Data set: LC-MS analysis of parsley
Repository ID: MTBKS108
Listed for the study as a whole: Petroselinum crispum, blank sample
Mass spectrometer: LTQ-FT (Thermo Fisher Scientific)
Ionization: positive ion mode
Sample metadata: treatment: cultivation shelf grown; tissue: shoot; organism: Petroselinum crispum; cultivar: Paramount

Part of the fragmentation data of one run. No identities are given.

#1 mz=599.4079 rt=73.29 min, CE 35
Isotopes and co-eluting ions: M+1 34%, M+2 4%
507.4288 999
581.4625 471
508.4814 306
582.5457 207
221.2058 124
563.4604 91
441.4408 66
377.2951 48
209.1306 46
373.3148 45
207.2113 42
233.1811 42
281.1444 41
564.4429 37
235.1944 37
493.4827 37
415.2354 35
391.3893 34
299.2117 33
359.3492 32
365.4116 31
249.2881 30
489.4644 29
199.2048 29
545.5584 28
237.1282 28
417.3547 27
197.0982 27
442.4616 26
259.0747 25
401.3817 25
203.2174 24
379.4563 22
195.1833 22
311.2255 22
301.3110 20

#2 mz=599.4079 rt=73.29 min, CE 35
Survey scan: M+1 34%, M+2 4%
508.4566 999
582.4957 643
507.4426 224
509.4682 209
583.5370 146
221.1019 93
564.4543 87
222.1714 69
442.4488 66
365.3578 55
494.4109 48
378.3261 45
203.2030 43
364.2825 34
210.2194 34
282.3100 33
392.3027 32
274.2284 30
374.3808 30
424.4390 30
391.3761 30
366.3815 29
207.0840 29
416.4584 29
360.4368 28
299.1629 27
209.1829 27
300.1441 27
544.4830 26
490.4590 26
402.4236 25
493.3993 23
238.2169 22
441.3448 22
181.0246 22
390.2709 22

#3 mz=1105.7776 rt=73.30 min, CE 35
1087.5439 999
936.1176 616
797.3604 412
925.7021 403
781.7215 391
1089.8906 347
1073.2902 322
1088.8080 252
971.3428 224
1061.1765 223
629.5352 194
939.5961 168
943.4667 139
597.0741 89
942.7177 84
933.6522 62

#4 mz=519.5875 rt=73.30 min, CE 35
271.0666 999
501.3834 895
421.3826 334
267.0923 215
510.3851 205
433.1314 195
475.2722 167
503.8217 126
392.1033 124
412.3753 115
333.1277 112
221.0352 98
496.6806 90
423.1285 85
271.9656 74
483.5036 74
458.0295 74
190.9974 67
502.8655 66
500.6584 65
335.1941 65
395.1669 61
390.2927 60
490.3765 60
488.9960 57
366.2466 56
319.0242 54
194.8239 52
464.7543 52
445.3917 51
502.0210 51
451.2921 51
349.2872 49
448.7354 48
476.3490 48
428.4355 47

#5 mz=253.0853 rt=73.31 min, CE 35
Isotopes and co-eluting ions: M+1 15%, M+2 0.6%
150.9639 999
238.0707 104
225.2768 87
128.9519 68
151.9248 54
239.2269 39
179.1450 32
185.0090 32
167.1441 28
165.2075 27

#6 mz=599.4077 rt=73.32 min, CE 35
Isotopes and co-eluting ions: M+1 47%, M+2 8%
508.4044 999
582.4894 742
509.4274 272
507.3043 219
583.5073 159
221.0875 126
564.5060 103
378.4292 78
222.1444 74
442.4004 57
392.3801 54
490.4280 53
374.3134 50
360.3922 49
494.5413 47
377.3629 45
365.3380 44
364.3579 43
424.3881 40
207.1606 38
282.2714 38
233.1250 35
565.4184 34
391.2786 34
416.4329 34
235.2415 34
366.3848 33
210.2252 33
209.0914 31
400.3725 31
526.2537 30
359.3174 29
314.2499 28
287.2950 26
223.1861 26
447.3196 25

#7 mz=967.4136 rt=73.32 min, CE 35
699.4363 999
804.4171 999
948.9518 794
856.1703 707
931.0384 686
880.7240 595
480.1133 560
719.5690 480
832.5346 423
509.3425 385
363.2821 375
603.2247 365
565.1890 340
407.3105 332
801.4377 312
559.7788 307
367.1884 300
448.1515 300
791.2236 298
583.3034 268
479.2627 245
920.8434 211
886.0996 206
868.6092 202
805.5652 180
793.5683 177
923.0146 167
907.6812 158
672.6802 152
909.1652 150
711.5880 146
811.5208 127
716.2918 127
841.5027 119
953.1823 112
714.9160 108

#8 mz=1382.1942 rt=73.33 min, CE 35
1180.7524 999
734.7531 913
1171.9597 792
731.3248 395

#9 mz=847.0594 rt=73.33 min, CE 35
595.0481 999
594.1335 544
828.5035 278
596.3856 215
595.7556 129
521.3465 107
522.4310 98
829.5883 63
789.1928 62
553.5771 58
685.7026 53
810.4658 50
614.7949 50
803.6362 49
507.5219 49
343.0048 47
802.5302 47
318.0639 46
684.5355 40
766.9442 40
508.4075 39
696.1926 37
723.4733 35
513.5132 32
552.1432 30
744.7476 29
423.0543 29
703.4523 29
847.0647 27
561.5197 27
456.2589 26
657.4037 26
735.9081 26
659.4575 26
695.5407 26
625.9813 20

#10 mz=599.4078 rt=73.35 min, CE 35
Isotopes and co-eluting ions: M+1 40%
508.5198 999
582.5230 648
507.7156 384
509.4575 184
583.5602 128
221.1760 126
222.1657 90
442.3911 85
564.4726 85
378.3581 72
209.1841 55
526.4909 46
223.1414 45
282.2990 45
494.4818 45
392.3975 44
207.1931 43
233.1164 42
490.4172 41
360.4141 40
366.3463 40
287.2954 35
364.0626 32
210.1725 32
281.2176 32
286.3049 31
274.3067 28
424.2936 28
419.2684 28
546.5235 27
350.3190 27
300.1953 26
208.1286 26
247.2794 25
235.2560 25
377.3821 25

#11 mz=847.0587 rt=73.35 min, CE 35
595.0829 999
594.0651 928
828.1941 268
596.0289 164
720.4307 124
717.1918 75
712.7805 62
784.4930 58
551.5720 57
527.6100 51
814.8577 51
792.0942 50
829.0452 48
354.2343 46
802.3007 45
722.7222 42
522.5760 41
585.5335 41
683.3058 41
507.3511 41
417.6602 39
736.4010 39
811.1938 37
674.5568 35
537.5359 35
342.9977 35
721.7208 34
689.9527 34
810.4140 33
576.5548 31
523.4338 30
673.3270 29
293.1628 27
533.5574 26
761.1671 25
299.1300 25

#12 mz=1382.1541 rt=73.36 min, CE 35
1180.5698 999
1005.6991 450
1280.8859 426
1363.4735 412
597.4423 371
792.2510 263
1027.4043 189
1125.1143 100
1121.8362 100

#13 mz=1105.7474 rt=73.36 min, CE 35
1054.0088 999
1087.1147 813
1047.6876 745
839.7742 738
599.5269 660
1087.9452 650
947.6300 421
903.3746 307
1069.4229 304
853.0735 276
796.6002 266
878.7217 241
904.6000 214
867.2345 200
713.6747 171
1017.0083 162

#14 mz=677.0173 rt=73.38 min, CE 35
658.3958 999
524.5310 840
551.0432 571
550.2739 562
631.4023 408
424.1282 396
649.1237 396
659.4366 343
630.0712 320
514.4658 317
641.4747 307
660.4236 284
573.7662 264
331.2031 263
513.4946 244
515.3851 226
434.0872 217
565.6105 214
628.6382 208
632.2095 199
407.4112 187
560.5815 187
632.8840 178
561.3893 175
480.8022 171
589.2276 167
608.9708 166
306.1689 163
653.8713 159
492.2426 154
317.2324 143
192.1967 142
644.3423 139
519.7078 132
643.1909 132
366.7856 131

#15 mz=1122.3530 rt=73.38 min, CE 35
990.1335 999
890.0084 507
519.2290 360
991.1648 268
878.2579 221
778.2660 131
891.1202 130
873.6525 120
679.4697 92
879.1707 90
784.4445 86
746.1597 69
876.5366 69
781.8820 58
544.0787 53
667.1589 52
970.1812 49
975.1060 49
993.2456 47
1085.7080 46
874.4464 43
766.2377 42
496.9692 40
1067.5127 39
374.4583 39
523.4302 37
566.1257 35
666.5443 34
855.5315 33
779.4556 32
433.1013 31
414.1500 29
705.6189 28
453.3021 26
663.0938 25
682.3683 22

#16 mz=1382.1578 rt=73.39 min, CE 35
1328.2003 999
1354.7643 869

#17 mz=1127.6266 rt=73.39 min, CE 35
933.3464 999
992.3813 665
793.6948 537
1024.7883 465
439.2001 465
1035.1250 395
1025.5729 378
1109.4922 378
978.8241 353
613.4448 337
1083.7076 324
813.0758 324
896.2915 256
934.2826 218
853.2975 209
1019.9003 200
1067.6869 157
755.5682 112
543.2693 110
719.3661 108
1112.5083 97
1108.8826 96
993.6134 87

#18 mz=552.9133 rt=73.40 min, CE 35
535.2772 999
534.3002 679
478.8435 153
405.1210 149
323.2939 132
257.2406 128
506.3666 122
336.3063 120
439.1256 115
358.3029 112
493.5005 109
469.2483 105
470.4590 104
447.4519 104
516.4254 100
497.8721 99
307.1954 98
426.1862 97
507.3038 86
326.2679 83
305.1865 80
381.1700 80
373.2574 78
344.0162 76
517.5325 68
520.4512 67
436.1979 64
535.9237 64
453.4761 64
281.2247 64
253.8103 62
512.2637 61
499.3748 61
525.4999 58
409.1177 58
379.1703 57

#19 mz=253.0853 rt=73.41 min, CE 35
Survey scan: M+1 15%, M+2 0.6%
150.9742 999
152.0240 258
238.0347 193
225.2441 102
128.9826 70
167.1724 63
239.2061 61
226.1854 59
185.0399 42
179.0782 33
169.1168 31
198.0119 28

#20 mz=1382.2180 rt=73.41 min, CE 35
1295.6854 999
689.1268 826
1355.1200 815
1337.4111 757
401.4583 559
1345.4641 452
1347.2974 422
1366.6268 191

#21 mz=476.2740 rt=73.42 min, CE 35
335.3017 999
458.4125 55

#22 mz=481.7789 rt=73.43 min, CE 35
463.3920 999
435.2117 405
464.4513 285
423.4785 235
407.4620 212
253.1059 174
309.2365 169
437.3647 167
439.8750 142
381.1803 137
393.3905 133
365.3999 128
366.4300 120
355.2271 113
417.3706 111
468.0684 98
351.2548 97
446.1783 97
398.2621 88
421.1546 86
445.1400 83
281.0033 80
418.0695 75
293.3625 74
383.3025 69
229.2058 68
420.0866 66
289.1188 66
348.1815 66
230.1230 66
243.1257 61
438.3996 57
246.9897 56
347.3337 56
388.3432 51
227.0294 49

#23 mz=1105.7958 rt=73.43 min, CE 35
1073.6587 999
1088.1553 619
1087.2874 505
943.8462 475
1061.9304 462
896.3706 458
975.5818 458
605.4680 404
1058.3650 260
947.6740 195
1033.7056 195
769.6379 184
853.1511 176
468.0165 152
772.1902 120
941.8202 87

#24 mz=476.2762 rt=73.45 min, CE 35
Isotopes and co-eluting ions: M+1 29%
335.2928 999
458.1673 62

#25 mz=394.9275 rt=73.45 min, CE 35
377.3430 999
146.9903 273
376.3064 233
354.0333 136
353.0521 95
319.2956 72
335.1125 62
372.2954 37
367.2655 37
337.4003 37
291.2774 36
126.8362 34
259.0436 32
371.2786 29
301.2544 28
209.0709 28
308.7836 27
331.0515 25
363.3636 25
370.3694 24
366.3976 24
375.3105 23
154.9246 23
333.1434 22
289.2062 22
298.2117 20

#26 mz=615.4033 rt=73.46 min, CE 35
523.3799 999
597.5305 992
286.2028 338
221.0976 329
441.5001 309
579.4144 271
596.5455 213
533.6684 171
287.2977 159
377.3091 144
232.9740 135
207.1384 131
407.3046 130
285.1570 123
223.0392 119
363.3196 118
389.2231 116
299.1061 110
395.3534 103
253.1915 96
524.1063 93
225.2535 88
571.5058 85
439.4125 84
183.0357 82
557.5172 81
541.4868 80
512.3110 79
515.4958 78
583.0247 77
505.4223 77
297.3168 76
247.0599 74
251.2381 73
457.4307 71
281.2048 71

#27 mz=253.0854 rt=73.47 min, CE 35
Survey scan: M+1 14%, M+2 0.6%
151.0430 999
152.0420 166
238.1194 152
129.0683 97
197.1982 72
226.1477 70
239.0281 65
153.1231 55
167.1495 53
225.2111 51
169.1526 44
185.1185 43
237.2414 42
251.0083 36
130.0213 34

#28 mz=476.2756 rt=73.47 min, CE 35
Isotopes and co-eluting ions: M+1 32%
335.2806 999
458.1521 53

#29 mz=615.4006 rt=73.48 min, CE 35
523.4323 999
597.4988 799
286.2141 278
221.1743 251
207.1382 152
579.4701 147
533.3818 146
303.3350 145
596.4828 143
441.4723 138
407.4610 133
505.5328 117
377.3730 109
233.1414 106
289.3102 105
297.2180 97
237.2490 94
423.3121 92
345.1490 89
359.1596 79
583.1161 75
197.1448 69
352.4069 69
569.3992 66
453.2029 66
417.5133 65
203.1685 65
363.3317 64
193.0420 64
277.2088 64
389.3044 64
198.1386 61
371.3210 61
541.5412 61
325.1833 60
285.1838 59

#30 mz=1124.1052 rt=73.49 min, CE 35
1105.7429 999
519.3116 887
1087.6487 744
992.2303 739
1093.6469 627
850.7283 408
1071.0847 389
520.8588 365
991.1584 365
1037.3190 314
1013.5176 301
714.9767 284
985.6154 249
482.9085 235
947.6399 210
841.3856 192
515.4700 182
880.0239 180
892.0720 134
639.5343 126
799.0570 126
746.1407 110
983.5343 100
387.2234 98
994.0629 92
547.2314 92
973.3699 71
904.0266 68
601.3756 65
1051.4070 64
962.0292 59
750.8693 42

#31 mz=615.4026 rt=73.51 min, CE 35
523.4496 999
597.4603 854
579.5286 196
286.2712 194
221.1675 183
441.3912 172
233.0957 138
377.2433 123
505.3580 117
596.3021 103
313.1876 93
303.1472 92
407.4089 89
378.3565 84
271.2249 80
203.2138 77
289.2758 76
533.4438 76
583.3472 75
349.3790 75
352.1939 70
277.0182 68
209.0933 67
287.2990 65
261.0587 64
235.0945 62
275.2456 62
598.3553 61
325.0455 59
285.3061 58
541.6252 58
379.2425 53
586.3791 53
191.1125 50
363.3638 49
373.2290 46

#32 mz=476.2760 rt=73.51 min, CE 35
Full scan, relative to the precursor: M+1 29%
336.3185 999
335.3250 515
459.2778 73
297.2372 27
458.1703 22

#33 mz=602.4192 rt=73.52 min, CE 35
509.4677 999
583.5071 996
508.3040 364
510.4843 285
584.4785 191
565.4285 189
222.1727 84
286.2165 84
210.1461 79
442.3009 77
221.1714 74
379.2535 73
375.3701 72
360.3004 62
233.1745 61
209.2442 61
443.4231 59
491.5793 55
252.0692 52
274.9456 50
290.2255 50
393.4521 50
247.2469 48
300.3722 47
361.2505 46
345.1770 45
237.2027 44
365.3586 43
351.1340 42
208.1574 41
527.5214 41
372.8779 40
424.4153 40
366.2594 39
304.2504 38
419.2963 36

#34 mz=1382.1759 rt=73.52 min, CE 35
1149.9301 999
1344.8604 634
1205.4066 566
1349.4431 512
1067.9691 431
1279.4681 227
1249.7424 177
852.6334 121

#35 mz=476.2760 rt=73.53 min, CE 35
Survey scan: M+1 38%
336.2895 999
335.3107 537
459.2647 88
458.2424 29
460.3900 21

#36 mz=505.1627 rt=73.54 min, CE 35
487.2846 999
253.1837 492
469.2520 360
365.3779 354
445.2611 314
309.1158 278
460.3124 238
287.0733 193
200.8520 146
485.3984 143
299.3628 134
385.3731 126
474.5752 103
477.3991 101
405.2697 100
458.5179 98
430.1973 96
482.0291 96
459.2563 96
285.8201 94
448.5040 94
371.4451 93
417.1196 88
306.1663 86
441.7818 85
353.2923 78
414.3401 75
367.1429 75
241.2557 75
177.1781 73
416.1182 66
446.4749 66
431.1942 60
359.0873 57
364.1677 57
335.1922 57

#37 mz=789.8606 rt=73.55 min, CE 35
648.5274 999
741.3545 594
772.5499 575
771.4739 487
743.2346 411
450.2288 354
533.7512 342
455.0249 324
477.2867 321
589.6321 290
271.2867 267
745.9265 261
673.2573 242
411.3296 240
613.3281 233
616.7842 210
711.5220 210
452.7891 203
687.4760 199
756.5944 199
509.1375 191
766.1519 189
336.4119 182
757.6648 169
607.4995 169
577.3195 167
624.2865 166
493.3054 156
619.1109 156
714.4893 151
624.9216 147
735.5181 147
529.7956 141
562.4720 140
746.5745 139
565.3052 123

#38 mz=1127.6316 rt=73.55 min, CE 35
1108.9110 999
1064.0554 994
691.2339 943
1109.7739 768
970.8856 751
1031.2434 641
821.2507 630
1046.5591 509
605.3882 481
1014.8204 476
735.3503 411
795.6914 365
1069.2439 348
909.0205 314
931.5028 314
933.1617 212
886.6654 171
983.6738 170
1013.6332 169
1100.2203 149
581.4631 141
648.5895 107

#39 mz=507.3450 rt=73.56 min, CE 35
489.5332 999
281.2596 509
471.4646 295
299.2043 238
221.1145 233
415.3745 184
235.2230 162
207.2637 135
449.4448 118
275.1971 116
273.2423 105
237.2216 101
488.9279 97
209.1017 92
157.1437 86
222.9764 84
196.9913 82
199.1021 81
397.2636 79
407.2473 79
172.9242 76
181.0670 74
352.3707 74
401.3187 65
263.2685 64
464.3870 62
259.0764 62
233.1579 61
443.2178 60
193.1481 60
447.2467 58
341.1584 57
189.1427 56
325.2166 56
379.1688 55
351.2141 55

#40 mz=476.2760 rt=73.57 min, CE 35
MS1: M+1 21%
336.2818 999
335.2803 477
459.3743 68
